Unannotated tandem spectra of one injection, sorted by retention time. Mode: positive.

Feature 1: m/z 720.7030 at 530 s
579.533; 100
369.351; 33
184.072; 16
621.640; 13
685.576; 7
703.567; 7
327.309; 5
620.633; 5
619.598; 5
703.506; 4
337.270; 4
621.608; 4
282.279; 4
423.374; 4
685.613; 4
615.636; 4
605.542; 3
634.639; 3
100.113; 3
59.062; 3
579.591; 3
633.619; 2

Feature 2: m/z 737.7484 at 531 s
737.745; 100
632.632; 92
650.642; 33
88.114; 31
264.268; 20
614.621; 8
638.643; 4
282.279; 3
602.619; 2
702.574; 2

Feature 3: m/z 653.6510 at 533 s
635.640; 100
653.653; 29
265.272; 16
264.271; 11
266.278; 10
617.630; 9
633.633; 6
283.283; 3
267.278; 2

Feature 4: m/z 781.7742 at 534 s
746.634; 100
781.763; 70
722.480; 32
132.140; 30
598.496; 18
576.509; 17
682.653; 15
728.615; 15
764.633; 13
682.685; 10
722.546; 9
184.074; 8
476.327; 8
223.048; 7
664.666; 7
598.549; 7
282.273; 6
224.056; 6
146.982; 5
601.608; 5
491.333; 5
763.714; 4

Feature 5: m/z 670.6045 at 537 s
670.596; 100
509.454; 22
355.285; 17
481.424; 16
565.515; 15
397.330; 14
383.312; 14
369.300; 5
370.350; 4
369.349; 4
551.505; 4
411.346; 3
647.451; 3
327.251; 2
537.487; 2
635.599; 2
239.227; 1
495.439; 1
652.645; 1
537.500; 1
127.113; 1
652.671; 1

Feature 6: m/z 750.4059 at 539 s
709.378; 100
750.406; 16

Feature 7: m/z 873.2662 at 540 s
873.263; 100
786.591; 8
184.074; 4
59.062; 4
575.495; 2
795.050; 2
855.740; 1

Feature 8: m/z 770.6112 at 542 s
770.600; 100
184.073; 15
708.626; 11
705.453; 8
688.659; 6
735.497; 6
629.562; 4
753.524; 3
363.286; 3
735.543; 3
310.323; 3
753.489; 2
729.576; 2
710.387; 2
100.114; 2
646.647; 2
579.528; 1
310.303; 1
411.083; 1
411.106; 1
708.596; 1
102.127; 1

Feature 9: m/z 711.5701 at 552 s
711.564; 100
370.353; 15
369.353; 15
411.350; 5
343.226; 5
578.532; 4
438.370; 4
368.337; 3
367.328; 3
161.133; 2
437.360; 2
412.349; 2
606.551; 2
524.484; 2
352.212; 1

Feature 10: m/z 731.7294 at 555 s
731.721; 100
184.072; 33
74.098; 22
713.695; 13
614.620; 13
713.624; 8
102.128; 5
370.353; 5
88.111; 5
696.684; 4
671.570; 4
632.628; 4
165.093; 2
337.255; 2
632.574; 2
264.269; 2

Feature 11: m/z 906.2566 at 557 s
906.258; 100
429.089; 18
355.070; 13
341.018; 5
281.053; 4
221.084; 3
503.110; 2
295.101; 1
889.237; 1
207.033; 1
415.035; 1
266.999; 1
147.066; 1
369.124; 1
489.056; 1
651.149; 1
577.117; 1
400.987; 1

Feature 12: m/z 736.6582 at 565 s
701.576; 100
431.283; 39
179.001; 23
719.588; 17
683.564; 17
433.267; 6
74.098; 4
449.287; 4
437.397; 4
447.264; 3
339.286; 3
611.249; 3
549.491; 3
463.377; 2

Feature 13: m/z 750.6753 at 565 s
88.113; 100
715.590; 19
651.683; 14
88.079; 7
494.491; 7
732.715; 7
697.587; 6
522.532; 6
451.380; 5
715.674; 5
473.341; 5
651.659; 4
390.271; 4
493.439; 4
535.466; 4
189.098; 4
549.488; 4
191.104; 4
633.672; 3
493.414; 3
221.050; 3

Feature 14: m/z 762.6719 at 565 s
762.666; 100
369.352; 24
184.073; 14
577.516; 9
100.113; 9
489.393; 5
463.380; 4
702.607; 3
680.625; 3
663.452; 2
521.455; 2
744.634; 2
603.533; 2
549.481; 2
607.388; 2
385.346; 2
575.500; 1
551.509; 1
465.384; 1
277.221; 1
185.079; 1
491.413; 1

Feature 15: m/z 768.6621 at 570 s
768.671; 100
750.740; 41
184.072; 33
751.648; 9
338.342; 5
580.439; 5
579.525; 5
151.075; 5
732.729; 5
709.532; 4
579.440; 4
627.536; 4
627.525; 4
652.455; 4
751.529; 3
469.405; 3
367.339; 3
709.500; 3
189.086; 2
205.127; 2
185.078; 2
59.063; 2

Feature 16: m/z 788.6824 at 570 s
788.677; 100
184.073; 41
575.503; 10
491.411; 6
515.410; 5
771.655; 3
603.540; 3
185.076; 3
577.514; 3
517.429; 3
489.396; 3
573.487; 3
547.473; 3
601.514; 2
100.113; 2
770.743; 2
467.407; 2
493.426; 2

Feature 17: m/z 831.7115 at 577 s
831.714; 100
59.063; 6
758.574; 5
772.496; 1
754.366; 1
184.076; 1
603.578; 1
814.625; 1
744.629; 1

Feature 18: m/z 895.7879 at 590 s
598.491; 100
600.506; 100
878.732; 92
599.503; 53
597.489; 51
596.476; 24
595.472; 13
602.522; 11
860.723; 10
261.222; 5
337.274; 5
601.518; 4
243.210; 3
574.488; 3
892.900; 3
624.507; 3
338.276; 3
262.224; 3
263.238; 2
877.724; 2

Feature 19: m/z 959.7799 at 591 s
959.779; 100
874.699; 13
901.711; 6
899.692; 5
899.652; 4
899.725; 4
827.663; 3
59.063; 3
900.690; 3
822.483; 2
899.604; 2
824.691; 1
874.732; 1
906.646; 1
882.572; 1
842.778; 1
823.701; 1
601.501; 1
915.626; 1
915.681; 1
873.695; 1
861.697; 1

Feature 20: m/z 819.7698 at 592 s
522.460; 100
574.491; 71
521.456; 59
546.460; 58
548.476; 55
602.523; 54
520.444; 51
576.505; 35
802.700; 34
519.439; 31
573.486; 31
524.475; 28
547.471; 28
545.456; 27
601.518; 18
523.471; 17
575.502; 15
550.492; 12
784.691; 9
604.539; 7
549.485; 6
817.109; 4

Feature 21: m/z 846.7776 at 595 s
549.479; 100
548.475; 93
601.509; 77
829.718; 73
600.505; 55
547.468; 48
575.494; 40
573.481; 29
551.493; 28
550.491; 27
574.489; 27
546.459; 20
599.503; 15
572.475; 15
603.524; 11
811.708; 10
577.513; 9
576.505; 7
545.453; 7
602.521; 7
571.473; 4
263.236; 3

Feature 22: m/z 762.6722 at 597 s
762.672; 100
100.113; 10
184.073; 9
663.456; 2
369.352; 1
185.073; 1
86.102; 1

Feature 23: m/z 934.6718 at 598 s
934.666; 100
876.709; 68
849.688; 14
916.842; 7
899.766; 5
601.513; 3
625.540; 2
621.487; 2
620.463; 2
920.742; 1
917.755; 1

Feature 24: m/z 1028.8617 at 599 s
1028.857; 100
662.472; 10
100.112; 5
661.488; 3
952.750; 2
325.212; 2
176.032; 1
902.703; 1
495.404; 1
660.461; 1
399.250; 1
663.495; 1
661.455; 1

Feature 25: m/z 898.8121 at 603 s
881.747; 100
601.509; 84
599.494; 68
603.523; 66
600.505; 62
602.520; 59
598.489; 48
597.485; 14
863.734; 13
625.510; 8
576.505; 7
577.506; 6
575.494; 5
624.502; 5
605.540; 5
261.220; 5
339.286; 4
627.527; 4
895.906; 4
604.536; 3
262.224; 3
574.491; 3

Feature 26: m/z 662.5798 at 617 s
369.352; 100
662.581; 48
367.334; 21
365.323; 19
147.119; 5
645.566; 4
161.132; 4
163.152; 3
135.116; 3
149.131; 3
243.213; 3
175.160; 3
255.216; 2
563.413; 2

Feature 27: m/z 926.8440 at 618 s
909.781; 100
653.540; 65
627.526; 62
626.522; 55
578.523; 45
579.526; 41
652.537; 39
605.540; 33
577.514; 29
604.538; 25
603.531; 19
625.518; 16
576.503; 16
628.534; 15
629.542; 14
602.521; 13
314.255; 12
313.253; 12
651.534; 12
891.773; 7
339.290; 6
340.293; 5

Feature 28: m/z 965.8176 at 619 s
965.826; 100
880.741; 26
59.064; 4
962.744; 2
921.744; 1
445.347; 1

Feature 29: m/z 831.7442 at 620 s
831.738; 100
575.499; 59
551.498; 52
549.488; 17
577.523; 14
813.733; 13
341.176; 3
573.485; 3
263.240; 3
577.492; 2
557.497; 2
313.276; 2
239.245; 2
184.083; 2
313.260; 2

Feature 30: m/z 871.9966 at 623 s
854.724; 100
854.853; 59
574.484; 43
573.483; 24
576.484; 22
576.499; 14
784.565; 11
598.463; 10
233.184; 6

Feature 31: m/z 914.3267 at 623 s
914.324; 100
610.872; 40
609.865; 35
611.878; 31
612.884; 17
613.889; 7
608.857; 4
614.898; 1

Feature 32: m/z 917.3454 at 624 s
917.342; 100
612.883; 91
613.891; 66
611.879; 15
614.895; 9

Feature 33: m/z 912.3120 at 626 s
912.312; 100
608.860; 25
607.856; 21
609.864; 21
610.871; 15
905.754; 10
591.537; 9
612.880; 6
613.889; 6
611.882; 5
894.863; 5
625.521; 4
611.860; 3
613.518; 2
606.842; 2
895.785; 2
905.728; 2
630.631; 1
269.222; 1
599.519; 1
895.735; 1
606.873; 1

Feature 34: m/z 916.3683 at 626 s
611.878; 100
612.885; 88
613.890; 37
610.875; 10
614.892; 4

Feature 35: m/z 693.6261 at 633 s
371.354; 100
370.352; 79
693.620; 52
372.362; 38
369.350; 26
676.589; 5
161.131; 3
147.117; 3
244.215; 3
148.117; 3
260.243; 3
257.223; 3
162.136; 3
135.117; 2
287.264; 2
149.128; 2
219.200; 2

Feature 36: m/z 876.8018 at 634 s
577.513; 100
603.528; 82
876.793; 57
575.499; 26
579.526; 24
859.770; 13
265.251; 6
605.539; 4
873.993; 3
579.086; 3
339.288; 3
313.272; 3
239.236; 2

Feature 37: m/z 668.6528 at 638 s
370.356; 100
371.359; 78
369.352; 46
161.133; 3
147.117; 3
244.214; 2
162.136; 2

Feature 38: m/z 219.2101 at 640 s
98.976; 100
159.033; 35
158.996; 16
54.989; 6
71.954; 4
203.145; 4
107.086; 4
219.207; 4
99.982; 4
158.012; 3
159.012; 3
56.966; 2

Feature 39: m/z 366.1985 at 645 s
279.094; 100
88.112; 37
223.105; 14
201.046; 9
102.131; 5
324.185; 4
286.888; 4
200.070; 3
88.078; 3

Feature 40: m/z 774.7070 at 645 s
774.713; 100
100.112; 29
184.070; 9
345.221; 3
346.214; 3
370.352; 1
83.091; 1
55.053; 1
83.082; 1

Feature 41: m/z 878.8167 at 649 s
878.811; 100
579.532; 38
605.545; 34
577.514; 30
578.517; 3
604.532; 2
607.560; 1
551.500; 1
603.531; 1

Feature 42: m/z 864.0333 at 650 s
564.539; 100
590.556; 95
563.534; 51
589.552; 51
578.522; 34
846.800; 30
577.513; 19
605.527; 11
604.538; 9
606.540; 3
565.552; 3
576.504; 3
846.844; 3
592.563; 2
575.505; 2

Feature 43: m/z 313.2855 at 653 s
149.023; 100
91.055; 72
313.288; 63
205.084; 26
269.039; 7
243.210; 6
116.142; 6
257.230; 4
149.133; 4
88.112; 4
239.073; 4
175.148; 4
102.127; 3
121.098; 3
217.191; 3
296.165; 3
119.087; 3
173.136; 2
170.070; 2
133.101; 2
203.186; 2
117.147; 2

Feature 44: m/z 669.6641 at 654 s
370.355; 100
369.351; 68
161.132; 3
147.117; 2

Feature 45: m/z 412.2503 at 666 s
412.247; 100
100.114; 87
83.088; 13
88.113; 9
116.141; 4
55.057; 4
325.189; 4
334.908; 3
183.123; 3
208.176; 2
84.084; 2
311.171; 2

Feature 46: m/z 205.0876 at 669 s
163.968; 100
170.968; 92
169.967; 66
187.994; 53
186.992; 48
127.956; 40
128.956; 34
122.941; 23
78.953; 21
119.980; 21
85.950; 13
150.948; 10
145.021; 9
63.932; 8
103.959; 8
86.947; 6
113.938; 6
112.968; 6
98.096; 6
163.044; 5
113.973; 4

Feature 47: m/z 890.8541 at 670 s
890.847; 100
591.567; 76
617.585; 52
593.586; 44
589.557; 15
873.822; 12
603.536; 10
575.506; 10
645.612; 7
619.600; 7
605.548; 3

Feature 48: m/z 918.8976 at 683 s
619.602; 100
645.617; 86
901.855; 18
621.615; 12
647.632; 11
577.517; 11
673.647; 8
603.533; 7
617.584; 5
369.352; 4
575.504; 4
591.574; 4
633.576; 2

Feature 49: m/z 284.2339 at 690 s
88.113; 100
284.230; 63
199.181; 20
201.160; 13
224.143; 12
183.114; 11
127.089; 11
267.141; 10
225.125; 9
183.077; 9
242.118; 9
155.080; 9
239.146; 8
199.970; 8
224.101; 7
197.124; 7
242.148; 6
100.110; 6
114.961; 6
267.229; 6
163.967; 6
165.004; 6

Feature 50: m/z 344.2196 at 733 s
327.078; 100
327.008; 38
98.985; 18
251.000; 14
174.992; 13
215.025; 7
327.201; 6
251.045; 4
233.035; 3
152.062; 3
153.069; 2
88.113; 2

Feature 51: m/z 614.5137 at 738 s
614.515; 100
100.113; 25
579.373; 8
563.344; 6
281.014; 6
597.384; 4
295.030; 2
549.332; 2
597.448; 2
267.000; 2
579.530; 1
252.984; 1
83.088; 1
551.302; 1
309.047; 1
429.230; 1

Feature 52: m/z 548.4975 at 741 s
475.414; 100
548.506; 90
419.351; 88
149.060; 42
107.050; 19
167.070; 19
531.478; 17
163.112; 6
489.253; 5
88.113; 3
205.121; 3
219.174; 3
121.065; 2

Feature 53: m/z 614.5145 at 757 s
614.516; 100
100.113; 23
579.371; 7
563.343; 7
281.015; 6
295.029; 2
267.003; 2
597.451; 2
597.392; 2
549.325; 2
309.043; 1
83.088; 1
579.533; 1
252.986; 1
551.314; 1
415.250; 1

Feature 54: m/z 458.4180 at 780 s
88.114; 100
458.417; 70
398.290; 32
441.269; 19
100.113; 18
132.137; 16
315.187; 8
102.129; 6
353.984; 6
88.076; 4
315.171; 4
441.318; 2

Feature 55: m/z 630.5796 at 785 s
630.582; 100
100.113; 30
570.318; 17
552.304; 11
531.403; 6
240.130; 2
116.103; 2
83.086; 1

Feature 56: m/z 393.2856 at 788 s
149.024; 100
150.027; 82
151.028; 51
333.023; 15
297.918; 13
281.168; 12
315.927; 12
169.039; 12
168.038; 11
167.034; 11
332.956; 11
287.893; 10
100.113; 8
348.970; 7
310.172; 6
315.010; 5
71.088; 4
280.162; 4
310.183; 4
255.903; 4
272.958; 4
263.160; 4

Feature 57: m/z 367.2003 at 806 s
280.096; 100
263.017; 46
88.113; 41
279.091; 30
280.164; 11
322.975; 8
89.116; 8
238.157; 7
221.009; 6
322.960; 6
284.111; 6
247.004; 6
280.199; 6
201.046; 6
105.028; 4
127.088; 4
284.156; 4
278.960; 4
202.050; 3
306.944; 3
252.169; 3
220.969; 3

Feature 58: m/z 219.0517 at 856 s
98.976; 100
159.033; 33
158.997; 22
54.989; 7
200.926; 5

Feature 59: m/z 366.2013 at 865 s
279.093; 100
88.113; 35
366.200; 31
201.045; 11
223.106; 5
263.015; 3
324.188; 2
181.056; 2

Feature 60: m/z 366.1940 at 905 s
279.093; 100
88.113; 32
201.047; 15
223.110; 3
263.017; 2

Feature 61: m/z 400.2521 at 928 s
88.114; 100
400.248; 54
88.078; 18
339.973; 8
271.154; 7
74.099; 6
383.276; 6
341.175; 5
256.968; 4
100.112; 4
383.238; 4
220.914; 3
128.954; 3
311.997; 3
339.919; 2
314.980; 2
338.972; 2
257.971; 2

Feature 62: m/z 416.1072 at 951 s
88.114; 100
416.109; 55
88.076; 28
380.913; 8
100.111; 7
128.954; 4
399.343; 3
314.923; 3

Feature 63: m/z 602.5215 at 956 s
88.113; 100
88.077; 39
525.211; 8
100.113; 3

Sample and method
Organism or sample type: Homo sapiens
Method: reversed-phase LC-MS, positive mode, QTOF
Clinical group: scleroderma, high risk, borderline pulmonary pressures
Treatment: peak exercise
Material: plasma
Dataset: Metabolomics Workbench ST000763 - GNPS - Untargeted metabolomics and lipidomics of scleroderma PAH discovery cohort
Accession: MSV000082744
